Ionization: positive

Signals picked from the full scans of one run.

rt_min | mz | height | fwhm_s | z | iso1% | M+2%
14.77 | 576.552 | 3.2e1 | 3 | - | - | -
14.78 | 508.491 | 4.8e1 | 5 | - | - | -
14.78 | 550.529 | 4.5e1 | 9 | - | - | -
14.78 | 532.481 | 4.2e1 | 6 | - | - | -
14.78 | 379.306 | 3.6e1 | 4 | - | - | -
14.78 | 790.592 | 3.5e1 | 7 | - | - | -
14.79 | 513.432 | 3.5e1 | 7 | - | - | -
14.81 | 540.437 | 5.2e1 | 3 | - | - | -
14.81 | 536.517 | 4.2e1 | 7 | - | - | -
14.81 | 477.426 | 3.5e1 | 8 | - | - | -
14.81 | 391.283 | 3.3e1 | 13 | - | - | -
14.81 | 498.402 | 6.4e1 | 9 | - | - | -
14.81 | 530.460 | 3.9e1 | 4 | - | - | -
14.82 | 614.493 | 9.8e1 | 21 | - | - | -
14.82 | 436.394 | 3.5e1 | 11 | - | - | -
14.82 | 604.580 | 3.2e1 | 5 | - | - | -
14.82 | 357.267 | 3.1e1 | 10 | - | - | -
14.83 | 482.432 | 1.2e2 | 3 | - | - | -
14.83 | 479.443 | 4.6e1 | 6 | - | - | -
14.83 | 534.500 | 4.1e1 | 13 | - | - | -
14.84 | 504.462 | 5.2e1 | 5 | - | - | -
14.84 | 508.474 | 5.2e1 | 10 | - | - | -
14.84 | 562.529 | 4.7e1 | 10 | - | - | -
14.84 | 145.960 | 4.6e1 | 5 | - | - | -
14.84 | 450.409 | 4.2e1 | 11 | - | - | -
14.84 | 488.420 | 3.4e1 | 5 | - | - | -
14.84 | 540.557 | 3.1e1 | 5 | - | - | -
14.85 | 572.446 | 6.6e1 | 12 | - | - | -
14.85 | 464.422 | 5.7e1 | 16 | - | - | -
14.85 | 490.440 | 5.7e1 | 15 | - | - | -
14.85 | 408.358 | 4.8e1 | 4 | - | - | -
14.85 | 530.468 | 4.6e1 | 2 | - | - | -
14.86 | 556.456 | 6.6e1 | 4 | - | - | -
14.86 | 335.277 | 5.8e1 | 4 | - | - | -
14.86 | 746.570 | 5.0e1 | 18 | - | - | -
14.86 | 518.468 | 4.5e1 | 11 | - | - | -
14.86 | 441.346 | 4.2e1 | 6 | - | - | -
14.86 | 149.022 | 3.9e1 | 7 | - | - | -
14.86 | 499.401 | 3.4e1 | 7 | - | - | -
14.87 | 571.471 | 5.0e1 | 6 | - | - | -
